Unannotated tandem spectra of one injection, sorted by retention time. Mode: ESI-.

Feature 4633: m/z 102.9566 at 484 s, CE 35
|| mz || Abundance ||
|| 59.887 || 100 ||
|| 60.644 || 88 ||
|| 65.647 || 82 ||
|| 65.795 || 78 ||
|| 67.553 || 91 ||
|| 67.817 || 87 ||
|| 69.759 || 82 ||
|| 73.728 || 80 ||
|| 91.753 || 79 ||
|| 92.700 || 86 ||

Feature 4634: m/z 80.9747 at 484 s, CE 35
|| mz || Abundance ||
|| 51.073 || 87 ||
|| 53.676 || 95 ||
|| 55.718 || 100 ||
|| 60.779 || 92 ||

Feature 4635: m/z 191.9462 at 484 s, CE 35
|| mz || Abundance ||
|| 51.847 || 9 ||
|| 61.988 || 100 ||
|| 76.589 || 9 ||
|| 86.153 || 8 ||
|| 93.277 || 10 ||
|| 96.746 || 9 ||
|| 117.175 || 8 ||
|| 119.502 || 8 ||

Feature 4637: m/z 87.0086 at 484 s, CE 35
|| mz || Abundance ||
|| 56.379 || 86 ||
|| 57.956 || 92 ||
|| 62.213 || 100 ||
|| 66.091 || 88 ||
|| 66.096 || 91 ||
|| 76.125 || 93 ||
|| 77.333 || 88 ||
|| 77.621 || 85 ||
|| 78.833 || 85 ||

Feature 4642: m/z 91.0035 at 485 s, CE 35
|| mz || Abundance ||
|| 78.263 || 93 ||
|| 79.155 || 98 ||
|| 83.470 || 100 ||

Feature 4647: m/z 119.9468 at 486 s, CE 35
|| mz || Abundance ||
|| 52.634 || 5 ||
|| 59.273 || 5 ||
|| 61.988 || 100 ||
|| 66.398 || 6 ||
|| 87.158 || 5 ||
|| 88.382 || 5 ||
|| 98.043 || 6 ||
|| 103.234 || 6 ||
|| 112.600 || 5 ||

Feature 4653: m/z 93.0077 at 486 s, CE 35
|| mz || Abundance ||
|| 55.143 || 85 ||
|| 58.146 || 80 ||
|| 64.108 || 92 ||
|| 71.561 || 100 ||
|| 88.132 || 86 ||

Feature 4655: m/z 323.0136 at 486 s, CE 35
|| mz || Abundance ||
|| 61.988 || 87 ||
|| 61.990 || 15 ||
|| 102.956 || 26 ||
|| 119.947 || 73 ||
|| 156.951 || 15 ||
|| 178.992 || 90 ||
|| 198.998 || 100 ||
|| 219.005 || 43 ||

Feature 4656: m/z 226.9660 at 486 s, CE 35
|| mz || Abundance ||
|| 86.993 || 19 ||
|| 92.996 || 64 ||
|| 102.988 || 49 ||
|| 117.112 || 9 ||
|| 130.983 || 100 ||
|| 142.992 || 48 ||
|| 158.978 || 50 ||
|| 162.998 || 42 ||
|| 203.839 || 9 ||
|| 205.967 || 10 ||

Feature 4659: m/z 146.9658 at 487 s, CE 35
|| mz || Abundance ||
|| 61.988 || 100 ||

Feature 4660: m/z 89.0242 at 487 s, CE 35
|| mz || Abundance ||
|| 50.493 || 16 ||
|| 54.991 || 18 ||
|| 57.407 || 18 ||
|| 58.545 || 17 ||
|| 71.295 || 19 ||
|| 72.196 || 20 ||
|| 73.947 || 18 ||
|| 76.163 || 18 ||
|| 83.593 || 18 ||
|| 89.024 || 100 ||

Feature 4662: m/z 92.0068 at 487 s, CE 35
|| mz || Abundance ||
|| 60.022 || 78 ||
|| 78.895 || 93 ||
|| 78.903 || 100 ||
|| 86.007 || 79 ||

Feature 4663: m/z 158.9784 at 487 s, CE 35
|| mz || Abundance ||
|| 68.995 || 9 ||
|| 86.993 || 13 ||
|| 102.988 || 100 ||
|| 110.864 || 8 ||
|| 124.949 || 8 ||
|| 130.983 || 68 ||

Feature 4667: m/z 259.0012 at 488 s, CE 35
|| mz || Abundance ||
|| 58.959 || 11 ||
|| 61.988 || 28 ||
|| 102.948 || 45 ||
|| 146.938 || 38 ||
|| 150.009 || 9 ||
|| 154.992 || 100 ||
|| 174.999 || 43 ||
|| 198.982 || 8 ||
|| 210.805 || 8 ||
|| 228.822 || 8 ||

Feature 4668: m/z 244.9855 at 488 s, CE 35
|| mz || Abundance ||
|| 68.995 || 17 ||
|| 102.960 || 7 ||
|| 128.060 || 8 ||
|| 180.989 || 100 ||
|| 204.167 || 8 ||
|| 204.989 || 21 ||

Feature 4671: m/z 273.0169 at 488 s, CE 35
|| mz || Abundance ||
|| 61.988 || 50 ||
|| 92.995 || 49 ||
|| 128.995 || 86 ||
|| 137.024 || 86 ||
|| 142.992 || 60 ||
|| 158.951 || 38 ||
|| 169.007 || 100 ||
|| 189.014 || 54 ||
|| 217.771 || 39 ||
|| 258.914 || 45 ||

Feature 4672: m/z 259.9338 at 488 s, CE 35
|| mz || Abundance ||
|| 61.988 || 100 ||
|| 73.011 || 11 ||
|| 98.928 || 14 ||
|| 100.891 || 13 ||
|| 119.876 || 14 ||
|| 154.992 || 36 ||
|| 163.951 || 13 ||
|| 167.968 || 12 ||
|| 174.998 || 15 ||
|| 191.946 || 48 ||

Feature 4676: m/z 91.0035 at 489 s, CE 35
|| mz || Abundance ||
|| 52.768 || 84 ||
|| 54.923 || 100 ||
|| 56.943 || 81 ||
|| 62.431 || 84 ||
|| 62.443 || 97 ||
|| 64.103 || 91 ||

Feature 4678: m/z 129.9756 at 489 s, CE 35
|| mz || Abundance ||
|| 61.988 || 100 ||

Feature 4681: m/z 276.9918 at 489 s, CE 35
|| mz || Abundance ||
|| 61.988 || 6 ||
|| 192.989 || 100 ||
|| 212.995 || 7 ||

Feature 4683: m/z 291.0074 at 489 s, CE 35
|| mz || Abundance ||
|| 61.988 || 10 ||
|| 92.995 || 11 ||
|| 112.941 || 6 ||
|| 116.995 || 34 ||
|| 166.888 || 6 ||
|| 166.992 || 56 ||
|| 186.998 || 100 ||
|| 207.005 || 37 ||
|| 227.011 || 10 ||
|| 277.963 || 5 ||

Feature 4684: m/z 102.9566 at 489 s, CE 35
|| mz || Abundance ||
|| 59.028 || 81 ||
|| 70.949 || 81 ||
|| 78.601 || 83 ||
|| 78.753 || 80 ||
|| 83.566 || 100 ||
|| 89.338 || 84 ||
|| 98.276 || 97 ||

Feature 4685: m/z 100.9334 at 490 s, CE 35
|| mz || Abundance ||
|| 50.891 || 100 ||
|| 52.668 || 99 ||

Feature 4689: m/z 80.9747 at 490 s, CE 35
|| mz || Abundance ||
|| 51.264 || 68 ||
|| 54.704 || 76 ||
|| 56.821 || 100 ||
|| 59.261 || 76 ||
|| 61.874 || 77 ||
|| 63.064 || 75 ||
|| 63.315 || 72 ||

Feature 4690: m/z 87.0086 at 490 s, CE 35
|| mz || Abundance ||
|| 50.981 || 93 ||
|| 57.834 || 100 ||
|| 63.505 || 79 ||
|| 76.125 || 91 ||
|| 76.625 || 86 ||
|| 82.213 || 96 ||

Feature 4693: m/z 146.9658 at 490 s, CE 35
|| mz || Abundance ||
|| 61.988 || 100 ||

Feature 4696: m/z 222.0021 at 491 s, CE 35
|| mz || Abundance ||
|| 53.046 || 3 ||
|| 61.988 || 31 ||
|| 88.969 || 8 ||
|| 93.034 || 100 ||
|| 101.941 || 24 ||
|| 118.135 || 4 ||
|| 137.024 || 96 ||
|| 145.930 || 9 ||
|| 205.203 || 3 ||

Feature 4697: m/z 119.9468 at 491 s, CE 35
|| mz || Abundance ||
|| 50.420 || 6 ||
|| 57.058 || 6 ||
|| 59.354 || 5 ||
|| 61.988 || 100 ||
|| 70.321 || 6 ||
|| 88.210 || 5 ||

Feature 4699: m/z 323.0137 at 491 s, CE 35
|| mz || Abundance ||
|| 61.033 || 9 ||
|| 61.988 || 53 ||
|| 62.954 || 10 ||
|| 102.956 || 16 ||
|| 104.984 || 10 ||
|| 119.947 || 44 ||
|| 178.992 || 100 ||
|| 194.986 || 10 ||
|| 198.999 || 79 ||
|| 219.004 || 58 ||

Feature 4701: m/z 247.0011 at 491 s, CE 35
|| mz || Abundance ||
|| 63.930 || 16 ||
|| 68.995 || 21 ||
|| 92.995 || 100 ||
|| 94.995 || 61 ||
|| 113.001 || 20 ||
|| 134.052 || 15 ||
|| 140.973 || 16 ||
|| 176.998 || 80 ||
|| 220.130 || 16 ||

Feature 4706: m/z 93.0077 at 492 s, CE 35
|| mz || Abundance ||
|| 50.341 || 78 ||
|| 57.441 || 100 ||
|| 80.602 || 96 ||
|| 85.307 || 95 ||
|| 85.499 || 90 ||

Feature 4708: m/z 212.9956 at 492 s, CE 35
|| mz || Abundance ||
|| 92.995 || 25 ||
|| 149.975 || 32 ||
|| 149.982 || 29 ||
|| 149.988 || 36 ||
|| 150.001 || 39 ||
|| 157.952 || 28 ||
|| 192.989 || 100 ||

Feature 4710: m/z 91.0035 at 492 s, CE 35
|| mz || Abundance ||
|| 54.164 || 85 ||
|| 55.045 || 99 ||
|| 58.880 || 87 ||
|| 69.071 || 100 ||

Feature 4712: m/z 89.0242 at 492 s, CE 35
|| mz || Abundance ||
|| 50.834 || 12 ||
|| 53.015 || 14 ||
|| 54.487 || 13 ||
|| 69.165 || 12 ||
|| 89.024 || 100 ||

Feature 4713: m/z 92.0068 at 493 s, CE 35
|| mz || Abundance ||
|| 62.873 || 79 ||
|| 71.610 || 75 ||
|| 76.963 || 100 ||
|| 82.923 || 73 ||
|| 86.977 || 71 ||
|| 89.695 || 90 ||

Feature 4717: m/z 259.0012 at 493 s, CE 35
|| mz || Abundance ||
|| 61.988 || 32 ||
|| 102.949 || 47 ||
|| 146.938 || 44 ||
|| 154.992 || 100 ||
|| 170.987 || 10 ||
|| 174.999 || 55 ||
|| 183.030 || 10 ||
|| 191.945 || 13 ||
|| 195.005 || 13 ||
|| 198.982 || 18 ||

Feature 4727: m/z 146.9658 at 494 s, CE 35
|| mz || Abundance ||
|| 61.988 || 100 ||

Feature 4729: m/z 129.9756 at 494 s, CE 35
|| mz || Abundance ||
|| 61.988 || 100 ||

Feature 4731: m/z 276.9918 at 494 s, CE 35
|| mz || Abundance ||
|| 61.988 || 5 ||
|| 170.987 || 3 ||
|| 192.989 || 100 ||
|| 212.995 || 10 ||

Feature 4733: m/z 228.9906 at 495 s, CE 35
|| mz || Abundance ||
|| 68.995 || 64 ||
|| 79.953 || 15 ||
|| 92.928 || 26 ||
|| 92.995 || 100 ||
|| 112.985 || 91 ||
|| 116.877 || 19 ||
|| 142.992 || 41 ||
|| 180.987 || 16 ||
|| 182.988 || 25 ||
|| 192.914 || 16 ||

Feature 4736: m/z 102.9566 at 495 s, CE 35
|| mz || Abundance ||
|| 51.377 || 94 ||
|| 61.060 || 91 ||
|| 61.720 || 98 ||
|| 76.957 || 100 ||
|| 88.591 || 86 ||
|| 89.227 || 95 ||

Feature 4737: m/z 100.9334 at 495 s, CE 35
|| mz || Abundance ||
|| 53.304 || 100 ||
|| 56.720 || 100 ||
|| 57.929 || 99 ||
|| 74.551 || 98 ||
|| 82.465 || 92 ||
|| 94.599 || 99 ||

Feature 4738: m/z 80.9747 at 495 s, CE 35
|| mz || Abundance ||
|| 51.386 || 97 ||
|| 60.465 || 99 ||
|| 70.107 || 100 ||
|| 70.794 || 98 ||

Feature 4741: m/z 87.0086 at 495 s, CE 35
|| mz || Abundance ||
|| 55.573 || 91 ||
|| 60.147 || 100 ||
|| 65.478 || 84 ||
|| 69.185 || 99 ||
|| 79.725 || 93 ||
|| 80.338 || 89 ||

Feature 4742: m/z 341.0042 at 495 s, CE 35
|| mz || Abundance ||
|| 61.988 || 18 ||
|| 119.946 || 6 ||
|| 146.965 || 6 ||
|| 149.976 || 5 ||
|| 149.982 || 7 ||
|| 149.988 || 6 ||
|| 166.992 || 6 ||
|| 216.989 || 100 ||
|| 236.995 || 46 ||
|| 257.002 || 8 ||

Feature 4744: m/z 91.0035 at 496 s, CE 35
|| mz || Abundance ||
|| 55.611 || 75 ||
|| 69.011 || 79 ||
|| 70.670 || 73 ||
|| 71.654 || 100 ||
|| 85.423 || 77 ||

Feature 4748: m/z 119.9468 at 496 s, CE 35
|| mz || Abundance ||
|| 61.988 || 100 ||
|| 65.262 || 4 ||
|| 66.880 || 4 ||
|| 69.512 || 5 ||
|| 79.719 || 4 ||

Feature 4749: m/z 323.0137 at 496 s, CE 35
|| mz || Abundance ||
|| 51.076 || 10 ||
|| 54.913 || 10 ||
|| 61.988 || 68 ||
|| 102.956 || 16 ||
|| 119.946 || 40 ||
|| 178.992 || 100 ||
|| 198.999 || 83 ||
|| 219.004 || 55 ||
|| 239.011 || 20 ||
|| 282.738 || 12 ||

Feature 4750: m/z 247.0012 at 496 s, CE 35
|| mz || Abundance ||
|| 67.956 || 15 ||
|| 68.995 || 24 ||
|| 92.995 || 100 ||
|| 94.995 || 57 ||
|| 112.985 || 28 ||
|| 113.002 || 28 ||
|| 117.948 || 13 ||
|| 176.998 || 73 ||

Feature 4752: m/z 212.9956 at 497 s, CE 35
|| mz || Abundance ||
|| 52.994 || 19 ||
|| 63.980 || 16 ||
|| 138.129 || 17 ||
|| 161.123 || 19 ||
|| 192.989 || 100 ||

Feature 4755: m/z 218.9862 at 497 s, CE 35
|| mz || Abundance ||
|| 129.135 || 55 ||
|| 154.947 || 88 ||
|| 172.958 || 100 ||
|| 218.987 || 55 ||

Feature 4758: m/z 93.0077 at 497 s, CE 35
|| mz || Abundance ||
|| 55.342 || 88 ||
|| 57.130 || 100 ||
|| 63.674 || 89 ||
|| 64.600 || 98 ||
|| 67.226 || 99 ||
|| 70.658 || 99 ||
|| 72.242 || 83 ||
|| 73.859 || 98 ||

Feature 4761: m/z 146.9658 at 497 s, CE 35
|| mz || Abundance ||
|| 61.988 || 100 ||

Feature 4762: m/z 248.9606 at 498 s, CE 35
|| mz || Abundance ||
|| 55.053 || 3 ||
|| 92.920 || 6 ||
|| 112.985 || 100 ||
|| 116.995 || 4 ||
|| 136.909 || 3 ||
|| 142.075 || 3 ||
|| 164.997 || 4 ||
|| 227.121 || 3 ||

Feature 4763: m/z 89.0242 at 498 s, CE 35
|| mz || Abundance ||
|| 50.043 || 20 ||
|| 54.240 || 17 ||
|| 89.024 || 100 ||

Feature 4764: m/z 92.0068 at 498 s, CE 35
|| mz || Abundance ||
|| 52.970 || 95 ||
|| 53.025 || 100 ||
|| 71.006 || 90 ||
|| 71.990 || 98 ||

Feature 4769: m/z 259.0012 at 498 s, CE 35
|| mz || Abundance ||
|| 58.959 || 23 ||
|| 61.988 || 36 ||
|| 102.948 || 69 ||
|| 146.938 || 36 ||
|| 154.992 || 100 ||
|| 161.148 || 10 ||
|| 174.956 || 12 ||
|| 174.998 || 43 ||
|| 191.946 || 18 ||
|| 192.815 || 10 ||

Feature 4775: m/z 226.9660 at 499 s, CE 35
|| mz || Abundance ||
|| 61.988 || 12 ||
|| 71.883 || 14 ||
|| 92.995 || 60 ||
|| 102.988 || 38 ||
|| 114.091 || 12 ||
|| 130.983 || 100 ||
|| 135.918 || 12 ||
|| 142.992 || 66 ||
|| 158.978 || 47 ||
|| 162.998 || 41 ||

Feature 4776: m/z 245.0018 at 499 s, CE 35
|| mz || Abundance ||
|| 59.026 || 9 ||
|| 61.988 || 21 ||
|| 65.082 || 9 ||
|| 68.995 || 13 ||
|| 146.052 || 9 ||
|| 150.001 || 17 ||
|| 150.007 || 11 ||
|| 180.989 || 100 ||
|| 183.818 || 10 ||
|| 204.989 || 36 ||

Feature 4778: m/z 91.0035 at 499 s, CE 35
|| mz || Abundance ||
|| 51.144 || 94 ||
|| 58.950 || 100 ||
|| 59.739 || 91 ||
|| 61.113 || 98 ||
|| 64.782 || 92 ||
|| 68.668 || 97 ||
|| 72.569 || 90 ||

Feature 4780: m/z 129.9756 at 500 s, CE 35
|| mz || Abundance ||
|| 61.988 || 100 ||

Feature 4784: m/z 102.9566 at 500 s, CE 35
|| mz || Abundance ||
|| 59.013 || 100 ||
|| 61.228 || 73 ||
|| 63.210 || 90 ||
|| 68.445 || 67 ||
|| 84.038 || 67 ||
|| 95.971 || 68 ||
|| 96.314 || 75 ||

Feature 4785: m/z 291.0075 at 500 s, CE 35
|| mz || Abundance ||
|| 61.988 || 13 ||
|| 92.995 || 10 ||
|| 116.995 || 37 ||
|| 161.150 || 6 ||
|| 166.992 || 60 ||
|| 186.998 || 100 ||
|| 199.956 || 7 ||
|| 207.005 || 34 ||
|| 208.785 || 7 ||
|| 227.011 || 7 ||

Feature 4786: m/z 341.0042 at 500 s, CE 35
|| mz || Abundance ||
|| 56.018 || 6 ||
|| 61.988 || 24 ||
|| 114.971 || 6 ||
|| 119.947 || 9 ||
|| 146.965 || 7 ||
|| 166.992 || 8 ||
|| 213.960 || 5 ||
|| 216.989 || 100 ||
|| 236.995 || 62 ||
|| 257.001 || 16 ||

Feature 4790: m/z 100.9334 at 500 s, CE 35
|| mz || Abundance ||
|| 57.411 || 100 ||
|| 65.576 || 99 ||
|| 66.183 || 99 ||
|| 71.103 || 91 ||
|| 89.047 || 89 ||

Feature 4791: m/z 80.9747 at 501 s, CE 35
|| mz || Abundance ||
|| 62.641 || 88 ||
|| 66.142 || 91 ||
|| 72.327 || 96 ||
|| 77.062 || 100 ||

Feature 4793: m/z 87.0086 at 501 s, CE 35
|| mz || Abundance ||
|| 55.547 || 87 ||
|| 57.435 || 96 ||
|| 60.494 || 86 ||
|| 61.303 || 97 ||
|| 75.864 || 99 ||
|| 77.637 || 91 ||
|| 87.008 || 100 ||

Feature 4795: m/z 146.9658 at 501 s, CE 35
|| mz || Abundance ||
|| 61.988 || 100 ||

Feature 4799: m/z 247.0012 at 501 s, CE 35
|| mz || Abundance ||
|| 68.995 || 54 ||
|| 75.072 || 9 ||
|| 75.883 || 9 ||
|| 92.995 || 100 ||
|| 94.995 || 15 ||
|| 112.985 || 37 ||
|| 113.002 || 39 ||
|| 137.858 || 10 ||
|| 176.998 || 67 ||
|| 216.183 || 9 ||

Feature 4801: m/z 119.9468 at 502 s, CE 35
|| mz || Abundance ||
|| 57.100 || 6 ||
|| 61.988 || 100 ||
|| 69.479 || 6 ||
|| 74.253 || 6 ||
|| 85.686 || 6 ||
|| 87.377 || 5 ||
|| 96.363 || 5 ||
|| 98.658 || 5 ||

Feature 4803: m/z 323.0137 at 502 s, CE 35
|| mz || Abundance ||
|| 61.988 || 63 ||
|| 119.946 || 40 ||
|| 178.992 || 100 ||
|| 192.989 || 29 ||
|| 194.986 || 14 ||
|| 198.999 || 79 ||
|| 219.005 || 56 ||
|| 222.983 || 12 ||
|| 242.989 || 12 ||
|| 282.983 || 11 ||

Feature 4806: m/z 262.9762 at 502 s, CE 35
|| mz || Abundance ||
|| 61.988 || 49 ||
|| 73.101 || 39 ||
|| 104.929 || 44 ||
|| 105.033 || 43 ||
|| 110.026 || 39 ||
|| 201.123 || 46 ||
|| 218.985 || 100 ||

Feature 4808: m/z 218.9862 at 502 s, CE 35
|| mz || Abundance ||
|| 80.033 || 40 ||
|| 82.036 || 36 ||
|| 106.993 || 33 ||
|| 121.016 || 38 ||
|| 128.164 || 36 ||
|| 154.947 || 100 ||
|| 172.957 || 39 ||
|| 198.982 || 55 ||
|| 198.999 || 34 ||
|| 213.981 || 39 ||

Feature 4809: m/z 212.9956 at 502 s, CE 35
|| mz || Abundance ||
|| 50.454 || 24 ||
|| 50.631 || 25 ||
|| 55.493 || 24 ||
|| 62.865 || 24 ||
|| 63.171 || 23 ||
|| 78.264 || 22 ||
|| 96.897 || 29 ||
|| 145.087 || 44 ||
|| 173.556 || 37 ||
|| 192.989 || 100 ||

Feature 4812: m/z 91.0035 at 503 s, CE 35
|| mz || Abundance ||
|| 57.252 || 92 ||
|| 59.368 || 100 ||
|| 66.590 || 80 ||
|| 68.442 || 81 ||
|| 78.027 || 81 ||

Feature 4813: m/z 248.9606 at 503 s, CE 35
|| mz || Abundance ||
|| 76.885 || 3 ||
|| 93.034 || 16 ||
|| 112.985 || 100 ||
|| 136.909 || 5 ||
|| 157.941 || 4 ||
|| 210.045 || 3 ||

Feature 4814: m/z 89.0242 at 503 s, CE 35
|| mz || Abundance ||
|| 54.739 || 16 ||
|| 58.791 || 18 ||
|| 60.330 || 17 ||
|| 65.046 || 16 ||
|| 81.366 || 16 ||
|| 89.024 || 100 ||

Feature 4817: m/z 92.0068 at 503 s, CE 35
|| mz || Abundance ||
|| 51.499 || 66 ||
|| 51.581 || 64 ||
|| 53.409 || 67 ||
|| 55.253 || 60 ||
|| 58.749 || 68 ||
|| 65.714 || 100 ||
|| 67.422 || 86 ||
|| 73.685 || 66 ||
|| 81.656 || 75 ||

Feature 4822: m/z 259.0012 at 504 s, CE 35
|| mz || Abundance ||
|| 58.958 || 21 ||
|| 61.988 || 52 ||
|| 89.064 || 16 ||
|| 102.910 || 16 ||
|| 102.948 || 100 ||
|| 146.938 || 66 ||
|| 154.138 || 17 ||
|| 154.992 || 99 ||
|| 174.998 || 52 ||
|| 191.946 || 19 ||

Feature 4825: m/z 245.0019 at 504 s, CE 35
|| mz || Abundance ||
|| 61.988 || 19 ||
|| 154.992 || 17 ||
|| 168.815 || 11 ||
|| 177.848 || 12 ||
|| 180.981 || 15 ||
|| 180.989 || 79 ||
|| 204.989 || 100 ||
|| 213.226 || 14 ||
|| 224.996 || 23 ||

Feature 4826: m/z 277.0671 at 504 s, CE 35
|| mz || Abundance ||
|| 61.988 || 5 ||
|| 178.220 || 3 ||
|| 192.989 || 100 ||
|| 209.079 || 14 ||
|| 212.995 || 16 ||

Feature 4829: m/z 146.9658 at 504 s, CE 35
|| mz || Abundance ||
|| 61.988 || 100 ||

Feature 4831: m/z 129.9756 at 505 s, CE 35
|| mz || Abundance ||
|| 61.988 || 100 ||

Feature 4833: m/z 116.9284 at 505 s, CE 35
|| mz || Abundance ||
|| 50.067 || 4 ||
|| 51.072 || 4 ||
|| 68.943 || 5 ||
|| 68.999 || 5 ||
|| 73.029 || 8 ||
|| 77.994 || 4 ||
|| 99.925 || 100 ||
|| 116.928 || 60 ||

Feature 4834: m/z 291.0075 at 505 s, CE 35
|| mz || Abundance ||
|| 92.995 || 12 ||
|| 116.995 || 36 ||
|| 166.992 || 65 ||
|| 182.988 || 8 ||
|| 186.999 || 100 ||
|| 207.005 || 39 ||
|| 230.989 || 7 ||

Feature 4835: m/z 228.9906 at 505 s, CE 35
|| mz || Abundance ||
|| 68.995 || 26 ||
|| 92.927 || 17 ||
|| 92.995 || 100 ||
|| 112.985 || 43 ||
|| 132.981 || 8 ||
|| 142.992 || 25 ||
|| 176.993 || 9 ||
|| 180.989 || 9 ||
|| 182.988 || 10 ||
|| 208.984 || 34 ||

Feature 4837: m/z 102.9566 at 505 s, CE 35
|| mz || Abundance ||
|| 54.740 || 86 ||
|| 70.993 || 100 ||
|| 76.110 || 93 ||

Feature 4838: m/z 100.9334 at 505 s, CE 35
|| mz || Abundance ||
|| 56.356 || 74 ||
|| 57.978 || 80 ||
|| 59.638 || 100 ||
|| 59.810 || 74 ||
|| 63.248 || 82 ||
|| 91.452 || 77 ||

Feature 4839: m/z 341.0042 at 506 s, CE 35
|| mz || Abundance ||
|| 61.988 || 17 ||
|| 123.954 || 5 ||
|| 146.965 || 6 ||
|| 158.951 || 5 ||
|| 166.993 || 8 ||
|| 216.989 || 100 ||
|| 236.995 || 63 ||
|| 237.998 || 6 ||
|| 257.001 || 13 ||
|| 280.985 || 6 ||

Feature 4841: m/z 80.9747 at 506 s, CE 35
|| mz || Abundance ||
|| 53.586 || 92 ||
|| 60.685 || 83 ||
|| 67.349 || 84 ||
|| 67.680 || 76 ||
|| 72.739 || 86 ||
|| 76.035 || 100 ||

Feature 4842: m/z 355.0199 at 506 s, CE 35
|| mz || Abundance ||
|| 61.988 || 25 ||
|| 104.893 || 10 ||
|| 135.942 || 9 ||
|| 162.181 || 10 ||
|| 190.992 || 79 ||
|| 204.989 || 28 ||
|| 210.998 || 100 ||
|| 231.005 || 76 ||
|| 234.981 || 11 ||
|| 251.011 || 27 ||

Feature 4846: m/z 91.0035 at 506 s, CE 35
|| mz || Abundance ||
|| 52.357 || 98 ||
|| 57.223 || 100 ||
|| 57.491 || 85 ||
|| 61.030 || 93 ||

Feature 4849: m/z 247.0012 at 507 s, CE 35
|| mz || Abundance ||
|| 64.972 || 11 ||
|| 68.995 || 56 ||
|| 92.995 || 100 ||
|| 112.985 || 42 ||
|| 113.002 || 41 ||
|| 114.004 || 11 ||
|| 150.953 || 13 ||
|| 176.998 || 65 ||
|| 233.054 || 12 ||
|| 242.820 || 12 ||

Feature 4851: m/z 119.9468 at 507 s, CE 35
|| mz || Abundance ||
|| 60.307 || 4 ||
|| 61.587 || 4 ||
|| 61.988 || 100 ||
|| 75.983 || 5 ||
|| 83.352 || 4 ||

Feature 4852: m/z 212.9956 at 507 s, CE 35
|| mz || Abundance ||
|| 56.111 || 19 ||
|| 72.516 || 20 ||
|| 79.232 || 21 ||
|| 81.493 || 18 ||
|| 96.574 || 19 ||
|| 154.793 || 22 ||
|| 192.988 || 100 ||

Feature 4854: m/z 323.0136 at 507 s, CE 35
|| mz || Abundance ||
|| 61.988 || 78 ||
|| 119.947 || 60 ||
|| 155.066 || 11 ||
|| 175.903 || 11 ||
|| 178.992 || 100 ||
|| 192.989 || 33 ||
|| 198.999 || 75 ||
|| 219.005 || 76 ||
|| 236.188 || 11 ||
|| 239.011 || 19 ||

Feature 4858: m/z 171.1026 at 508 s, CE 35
|| mz || Abundance ||
|| 52.900 || 42 ||
|| 102.957 || 100 ||
|| 126.880 || 60 ||
|| 171.102 || 58 ||

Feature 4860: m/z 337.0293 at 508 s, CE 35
|| mz || Abundance ||
|| 116.995 || 27 ||
|| 166.992 || 61 ||
|| 173.002 || 46 ||
|| 186.999 || 23 ||
|| 193.008 || 54 ||
|| 204.989 || 45 ||
|| 210.982 || 25 ||
|| 213.014 || 39 ||
|| 232.984 || 100 ||
|| 252.991 || 30 ||

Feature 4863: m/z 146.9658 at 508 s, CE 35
|| mz || Abundance ||
|| 61.988 || 100 ||

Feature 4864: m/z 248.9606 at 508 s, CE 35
|| mz || Abundance ||
|| 54.994 || 3 ||
|| 92.919 || 5 ||
|| 112.985 || 100 ||
|| 136.909 || 7 ||
|| 171.102 || 5 ||
|| 178.141 || 3 ||

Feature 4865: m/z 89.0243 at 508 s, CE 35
|| mz || Abundance ||
|| 53.150 || 17 ||
|| 54.363 || 18 ||
|| 55.171 || 13 ||
|| 57.144 || 15 ||
|| 57.293 || 17 ||
|| 57.898 || 14 ||
|| 62.471 || 15 ||
|| 89.024 || 100 ||

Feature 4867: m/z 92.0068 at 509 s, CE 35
|| mz || Abundance ||
|| 52.975 || 100 ||
|| 84.798 || 100 ||
|| 89.807 || 91 ||

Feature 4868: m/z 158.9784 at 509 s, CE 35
|| mz || Abundance ||
|| 68.995 || 19 ||
|| 70.077 || 8 ||
|| 102.988 || 100 ||
|| 130.983 || 86 ||

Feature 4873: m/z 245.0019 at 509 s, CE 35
|| mz || Abundance ||
|| 61.988 || 31 ||
|| 68.995 || 19 ||
|| 133.066 || 27 ||
|| 148.965 || 17 ||
|| 180.989 || 90 ||
|| 204.989 || 100 ||
|| 224.995 || 18 ||
|| 238.787 || 18 ||

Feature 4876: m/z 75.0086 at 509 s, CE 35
|| mz || Abundance ||
|| 52.797 || 26 ||
|| 58.855 || 27 ||
|| 62.160 || 27 ||
|| 62.805 || 27 ||
|| 75.008 || 100 ||

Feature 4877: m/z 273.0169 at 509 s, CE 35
|| mz || Abundance ||
|| 57.962 || 29 ||
|| 61.988 || 100 ||
|| 92.995 || 74 ||
|| 108.026 || 30 ||
|| 128.995 || 68 ||
|| 142.992 || 48 ||
|| 149.002 || 48 ||
|| 169.008 || 86 ||
|| 192.991 || 30 ||
|| 232.984 || 30 ||

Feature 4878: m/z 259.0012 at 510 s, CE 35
|| mz || Abundance ||
|| 58.959 || 20 ||
|| 61.988 || 44 ||
|| 102.948 || 100 ||
|| 146.938 || 64 ||
|| 149.998 || 19 ||
|| 150.005 || 16 ||
|| 150.011 || 16 ||
|| 154.992 || 87 ||
|| 174.998 || 39 ||
|| 191.946 || 21 ||

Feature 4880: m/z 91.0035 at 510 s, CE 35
|| mz || Abundance ||
|| 53.155 || 97 ||
|| 56.493 || 98 ||
|| 62.400 || 86 ||
|| 62.478 || 88 ||
|| 62.640 || 100 ||
|| 62.642 || 96 ||
|| 65.559 || 92 ||
|| 68.089 || 97 ||
|| 79.047 || 93 ||
|| 83.081 || 90 ||

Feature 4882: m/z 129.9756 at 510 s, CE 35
|| mz || Abundance ||
|| 61.988 || 100 ||

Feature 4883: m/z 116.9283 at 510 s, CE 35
|| mz || Abundance ||
|| 50.431 || 5 ||
|| 53.113 || 5 ||
|| 73.029 || 12 ||
|| 90.694 || 6 ||
|| 99.925 || 100 ||
|| 116.928 || 81 ||

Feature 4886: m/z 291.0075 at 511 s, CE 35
|| mz || Abundance ||
|| 61.988 || 8 ||
|| 92.995 || 14 ||
|| 116.995 || 40 ||
|| 155.980 || 8 ||
|| 166.992 || 52 ||
|| 186.998 || 100 ||
|| 193.196 || 8 ||
|| 202.992 || 7 ||
|| 207.005 || 38 ||
|| 230.988 || 13 ||

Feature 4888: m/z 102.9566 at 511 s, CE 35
|| mz || Abundance ||
|| 51.815 || 93 ||
|| 60.788 || 78 ||
|| 65.585 || 82 ||
|| 66.723 || 77 ||
|| 71.723 || 100 ||
|| 89.676 || 100 ||
|| 90.580 || 89 ||
|| 90.746 || 99 ||
|| 98.660 || 89 ||

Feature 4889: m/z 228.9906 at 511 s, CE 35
|| mz || Abundance ||
|| 68.995 || 34 ||
|| 92.928 || 13 ||
|| 92.995 || 100 ||
|| 108.990 || 20 ||
|| 110.886 || 12 ||
|| 112.985 || 43 ||
|| 132.980 || 17 ||
|| 142.992 || 26 ||
|| 166.882 || 13 ||
|| 208.984 || 24 ||

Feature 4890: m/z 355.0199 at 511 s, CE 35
|| mz || Abundance ||
|| 61.988 || 26 ||
|| 150.946 || 13 ||
|| 190.992 || 80 ||
|| 204.989 || 46 ||
|| 210.998 || 100 ||
|| 225.240 || 10 ||
|| 231.005 || 93 ||
|| 248.978 || 11 ||
|| 251.011 || 26 ||
|| 270.981 || 18 ||

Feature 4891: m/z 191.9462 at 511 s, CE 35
|| mz || Abundance ||
|| 61.988 || 100 ||
|| 73.416 || 8 ||
|| 84.271 || 9 ||
|| 109.420 || 8 ||
|| 111.067 || 8 ||
|| 176.901 || 9 ||

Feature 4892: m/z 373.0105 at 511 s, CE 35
|| mz || Abundance ||
|| 51.010 || 5 ||
|| 61.988 || 11 ||
|| 102.948 || 5 ||
|| 146.961 || 8 ||
|| 174.956 || 8 ||
|| 178.992 || 7 ||
|| 228.989 || 100 ||
|| 248.996 || 88 ||
|| 269.001 || 33 ||
|| 289.008 || 8 ||

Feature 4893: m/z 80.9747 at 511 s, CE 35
|| mz || Abundance ||
|| 52.973 || 100 ||
|| 65.537 || 93 ||
|| 67.961 || 91 ||

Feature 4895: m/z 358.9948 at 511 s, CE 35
|| mz || Abundance ||
|| 61.988 || 6 ||
|| 92.995 || 16 ||
|| 94.887 || 6 ||
|| 149.982 || 7 ||
|| 254.986 || 100 ||
|| 274.992 || 18 ||
|| 292.037 || 6 ||
|| 301.697 || 6 ||
|| 310.227 || 6 ||
|| 318.952 || 6 ||

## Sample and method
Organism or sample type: Vibrio cholerae
MS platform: Thermo Fusion Orbitrap
Sample: method: rp neg; strain: N16961 background; material: bacterial cells; sample source: Bacterial origin; factor: mutanat
Dataset: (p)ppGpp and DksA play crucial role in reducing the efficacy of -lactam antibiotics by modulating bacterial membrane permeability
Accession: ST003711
